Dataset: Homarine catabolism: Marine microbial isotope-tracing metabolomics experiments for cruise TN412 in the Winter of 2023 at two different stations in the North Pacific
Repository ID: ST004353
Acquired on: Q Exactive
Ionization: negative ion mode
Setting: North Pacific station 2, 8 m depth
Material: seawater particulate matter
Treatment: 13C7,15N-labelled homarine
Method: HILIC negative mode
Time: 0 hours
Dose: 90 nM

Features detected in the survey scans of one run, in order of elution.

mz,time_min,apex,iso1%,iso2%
144.056,0.17,1.5e5,-,-
121.040,0.17,1.3e5,-,-
704.106,0.17,1.3e5,-,-
149.046,0.17,1.0e5,-,-
462.869,0.17,9.2e4,-,-
95.024,0.19,2.0e5,-,-
107.024,0.19,2.0e5,-,-
108.056,0.19,1.0e5,-,-
767.748,0.20,1.8e5,-,-
315.402,0.20,1.6e5,63,-
838.391,0.20,1.5e5,-,-
568.833,0.20,1.5e5,-,-
661.451,0.22,2.2e5,-,-
754.751,0.22,1.7e5,-,-
727.779,0.22,1.5e5,-,-
626.127,0.25,1.3e5,-,-
138.019,0.25,8.9e4,-,-
82.974,0.25,7.9e4,-,-
431.869,0.28,1.2e5,-,-
336.328,0.28,9.4e4,-,-
84.950,0.28,8.3e4,-,-
124.001,0.31,1.7e5,-,-
124.004,0.31,8.3e4,-,-
117.091,0.32,1.4e5,-,-
100.039,0.32,1.0e5,-,-
855.726,0.32,8.2e4,-,-
61.037,0.34,7.4e4,-,-
227.078,0.36,7.4e4,-,-
129.091,0.37,7.7e4,-,-
118.941,0.37,5.5e4,-,-
137.940,0.40,8.2e4,-,-
122.035,0.43,3.5e5,-,-
95.024,0.43,3.3e5,-,-
157.051,0.43,3.2e5,-,-
67.029,0.43,2.1e5,-,-
121.040,0.43,1.7e5,-,-
663.807,0.43,8.3e4,-,-
72.008,0.43,7.3e4,-,-
210.059,0.45,1.4e5,-,-
214.080,0.46,1.6e5,-,-
185.975,0.46,1.2e5,-,-
212.133,0.46,5.4e4,-,-
85.998,0.49,6.2e4,-,-
121.051,0.51,3.4e5,-,-
118.040,0.51,3.1e5,-,-
163.062,0.51,3.1e5,-,-
133.051,0.51,3.0e5,-,-
111.055,0.51,2.7e5,-,-
205.159,0.51,1.6e5,-,-
172.062,0.51,1.6e5,-,-
116.024,0.51,1.0e5,-,-
100.039,0.51,8.9e4,-,-
82.029,0.52,3.6e5,-,-
123.055,0.52,3.4e5,-,-
134.035,0.52,3.1e5,-,-
65.997,0.52,3.0e5,-,-
96.056,0.52,2.6e5,-,-
108.056,0.52,1.9e5,-,-
186.078,0.52,1.8e5,-,-
175.062,0.52,1.7e5,-,-
93.008,0.52,1.5e5,-,-
74.024,0.52,1.5e5,-,-
69.008,0.52,1.3e5,-,-
114.019,0.52,1.1e5,-,-
76.987,0.54,1.2e5,-,-
256.236,0.55,1.2e5,-,-
780.760,0.55,8.2e4,-,-
167.960,0.58,7.4e4,-,-
61.036,0.60,8.4e4,-,-
137.940,0.60,6.2e4,-,-
789.403,0.62,1.2e5,-,-
114.935,0.62,9.3e4,-,-
190.073,0.62,4.2e4,-,-
118.941,0.65,6.8e4,-,-
420.864,0.66,1.1e5,-,-
758.753,0.66,6.1e4,-,-
101.988,0.66,5.3e4,-,-
772.245,0.68,6.4e4,-,-
124.004,0.68,4.6e4,-,-
61.027,0.71,9.2e4,-,-
72.008,0.71,6.9e4,-,-
89.013,0.72,8.3e4,-,-
138.019,0.72,8.0e4,-,-
168.049,0.72,4.5e4,-,-
643.798,0.74,8.5e4,-,-
315.402,0.74,6.3e4,-,-
71.013,0.81,5.4e4,-,-
161.046,0.83,8.1e4,-,-
165.077,0.83,6.3e4,-,-
167.960,0.84,5.8e4,-,-
454.352,0.84,4.6e4,-,-
293.176,0.84,4.5e4,-,-
621.815,0.84,4.4e4,-,-
148.112,0.84,4.1e4,-,-
312.011,0.86,1.1e5,-,-
377.983,0.86,7.5e4,-,-
61.037,0.88,6.3e4,-,-
114.935,0.88,5.2e4,-,-
125.035,0.89,7.1e4,-,-
111.055,0.91,2.2e5,-,-
